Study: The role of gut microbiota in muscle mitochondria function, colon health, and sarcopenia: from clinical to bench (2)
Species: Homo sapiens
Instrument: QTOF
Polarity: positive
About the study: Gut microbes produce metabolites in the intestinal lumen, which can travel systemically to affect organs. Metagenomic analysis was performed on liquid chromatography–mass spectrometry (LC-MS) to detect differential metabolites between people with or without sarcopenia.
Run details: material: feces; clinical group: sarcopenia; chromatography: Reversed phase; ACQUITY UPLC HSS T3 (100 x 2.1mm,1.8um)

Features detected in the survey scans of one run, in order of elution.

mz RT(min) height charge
411.362 11.47 6.2e2 -
597.447 11.47 4.5e2 -
577.481 11.47 3.3e2 -
617.474 11.48 9.2e2 -
595.493 11.48 2.9e2 -
567.294 11.51 3.7e2 -
536.278 11.52 3.2e2 -
308.295 11.53 4.5e2 -
457.339 11.53 4.2e2 -
429.331 11.53 3.0e2 -
205.122 11.53 6.4e2 -
158.964 11.53 3.3e2 -
413.324 11.53 2.8e2 -
425.304 11.56 5.0e2 -
228.196 11.57 3.8e2 -
457.347 11.57 3.7e2 -
599.463 11.57 3.3e2 -
475.340 11.58 2.9e2 -
618.477 11.58 2.8e2 -
455.314 11.59 9.2e2 1
663.454 11.59 5.2e2 -
415.320 11.60 7.8e2 -
87.044 11.62 2.7e2 -
227.126 11.63 1.3e3 -
107.967 11.63 3.1e2 -
185.115 11.64 8.2e2 -
468.388 11.66 3.7e2 -
281.247 11.67 4.2e2 -
395.314 11.68 4.2e2 -
619.489 11.69 8.9e2 1
631.489 11.69 4.4e2 -
658.508 11.70 3.3e2 -
615.460 11.70 2.7e2 -
599.463 11.71 3.1e2 -
501.358 11.72 3.4e2 -
501.353 11.73 3.6e2 -
500.342 11.73 2.9e2 -
429.335 11.75 1.1e3 1
469.328 11.75 9.8e2 -
499.339 11.76 9.5e2 -
475.341 11.77 5.8e2 -
413.377 11.78 1.3e3 1
413.341 11.78 1.2e3 1
441.335 11.78 8.0e2 -
482.336 11.79 7.6e2 -
483.344 11.81 9.9e2 -
577.480 11.81 4.2e2 -
443.349 11.82 1.2e3 1
593.275 11.82 7.1e2 -
453.333 11.83 4.8e2 -
599.463 11.84 3.4e2 -
615.459 11.84 3.2e2 -
431.351 11.88 5.5e2 -
694.138 11.93 2.5e2 -
444.354 11.95 4.1e2 -
425.341 11.98 3.2e2 -
617.473 11.98 3.3e2 -
87.044 12.00 2.9e2 -
529.889 12.02 1.3e3 1
443.336 12.03 4.4e2 -
599.463 12.03 4.1e2 -
535.269 12.03 3.4e2 -
570.915 12.04 6.4e2 -
631.489 12.04 5.0e2 -
130.159 12.05 5.1e2 -
229.141 12.05 4.1e2 -
413.323 12.06 2.7e2 -
469.328 12.07 9.2e2 1
80.948 12.07 9.2e2 -
485.359 12.07 5.5e2 -
244.954 12.08 7.5e2 -
184.889 12.08 5.1e2 -
502.972 12.12 8.2e2 -
404.992 12.13 1.3e3 -
436.943 12.13 5.4e2 -
165.050 12.13 5.2e2 -
126.022 12.13 4.6e2 -
282.014 12.14 1.1e3 -
480.979 12.14 9.9e2 -
82.998 12.14 9.5e2 -
578.958 12.14 8.1e2 -
141.040 12.14 5.2e2 -
342.960 12.14 3.9e2 -
556.963 12.15 1.1e3 -
400.974 12.15 3.0e2 -
102.969 12.16 7.4e2 -
512.930 12.16 5.5e2 -
315.006 12.17 1.3e3 -
432.925 12.17 1.3e3 -
187.064 12.17 9.2e2 -
418.945 12.17 8.9e2 -
590.914 12.17 8.0e2 -
354.941 12.17 7.9e2 -
457.283 12.17 6.1e2 -
576.934 12.17 5.1e2 -
812.931 12.17 4.6e2 -
888.916 12.17 4.2e2 -
200.022 12.17 3.6e2 -
345.053 12.17 3.5e2 -
199.001 12.17 8.2e2 -
356.940 12.17 7.0e2 -
175.028 12.17 6.3e2 -
434.922 12.17 5.4e2 -
532.926 12.17 3.6e2 -
100.957 12.17 3.5e2 -
159.970 12.18 1.3e3 -
315.963 12.19 7.1e2 -
514.928 12.19 4.2e2 -
292.910 12.19 2.7e2 -
374.938 12.22 5.5e2 -
358.936 12.22 3.7e2 -
381.296 12.25 5.3e2 -
456.941 12.26 3.4e2 -
216.950 12.26 2.9e2 -
344.984 12.27 7.3e2 -
130.159 12.28 3.2e2 -
502.972 12.29 3.6e2 -
278.955 12.30 3.8e2 -
104.993 12.31 1.2e3 -
186.118 12.35 3.9e2 -
155.974 12.37 3.1e2 -
74.932 12.40 5.9e2 -
115.957 12.40 4.8e2 -
80.948 12.40 4.8e2 -
107.070 12.41 5.3e2 -
87.044 12.42 8.3e2 -
89.060 12.43 5.0e2 -
205.144 12.44 3.9e2 -
262.981 12.48 4.8e2 -
104.993 12.49 6.7e2 -
338.967 12.50 5.1e2 -
175.028 12.52 3.6e2 -
100.076 12.54 3.9e2 -
102.969 12.56 3.8e2 -
86.061 12.60 4.0e2 -
74.932 12.61 3.9e2 -
187.064 12.63 5.8e2 -
107.967 12.64 4.7e2 -
159.992 12.66 4.2e2 -
142.938 12.74 4.8e2 -
218.974 12.76 4.0e2 -
194.963 12.81 4.5e2 -
74.932 12.84 2.9e2 -
108.451 12.85 2.7e2 -
87.938 12.90 6.8e2 -
130.965 12.90 3.6e2 -
116.437 12.91 5.4e2 -
136.950 12.91 3.2e2 -
86.061 12.91 2.8e2 -
81.938 12.93 3.0e2 -
78.023 12.99 3.5e2 -
86.061 13.00 3.8e2 -
61.526 13.00 3.2e2 -
186.034 13.02 2.8e2 -
84.081 13.05 2.8e2 -
104.958 13.05 2.7e2 -
90.935 13.06 3.9e2 -
215.990 13.10 3.5e2 -
81.938 13.10 3.4e2 -
130.966 13.13 2.8e2 -
212.991 13.15 2.7e2 -
91.015 13.16 3.2e2 -
61.526 13.18 2.9e2 -
191.022 13.24 3.0e2 -
142.938 13.24 2.7e2 -
212.992 13.25 3.0e2 -
194.962 13.29 2.6e2 -
158.017 13.30 2.8e2 -
115.955 13.30 5.1e2 -
85.943 13.32 3.1e2 -
160.949 13.40 2.6e2 -
113.952 13.40 2.8e2 -
234.890 13.43 4.0e2 -
91.015 13.44 3.4e2 -
81.938 13.44 2.6e2 -
116.928 13.44 2.5e2 -
193.973 13.45 3.0e2 -
130.966 13.49 4.4e2 -
100.973 13.51 3.0e2 -
55.934 13.52 3.6e2 -
80.948 13.52 2.6e2 -
233.004 13.53 3.5e2 -
205.987 13.53 3.3e2 -
159.032 13.54 3.8e2 -
61.527 13.55 4.5e2 -
217.038 13.55 3.4e2 -
183.953 13.55 3.1e2 -
101.008 13.56 3.4e2 -
184.044 13.60 3.3e2 -
159.032 13.62 4.0e2 -
240.987 13.65 2.8e2 -
100.076 13.65 3.5e2 -
205.987 13.66 2.8e2 -
80.948 13.68 2.8e2 -
148.977 13.69 3.4e2 -
338.967 13.70 3.7e2 -
118.910 13.71 3.6e2 -
371.941 13.73 3.2e2 -
71.930 13.73 3.2e2 -
116.928 13.74 3.6e2 -
183.953 13.75 3.5e2 -
205.987 13.76 3.4e2 -
196.951 13.77 2.7e2 -
84.081 13.78 3.0e2 -
101.008 13.79 4.0e2 -
145.966 13.79 4.6e2 -
233.004 13.81 4.0e2 -
74.061 13.81 3.5e2 -
170.982 13.81 3.1e2 -
131.974 13.81 2.9e2 -
71.930 13.85 2.9e2 -
81.070 13.86 3.0e2 -
81.938 13.87 2.9e2 -
61.527 13.88 3.6e2 -
145.966 13.93 3.3e2 -
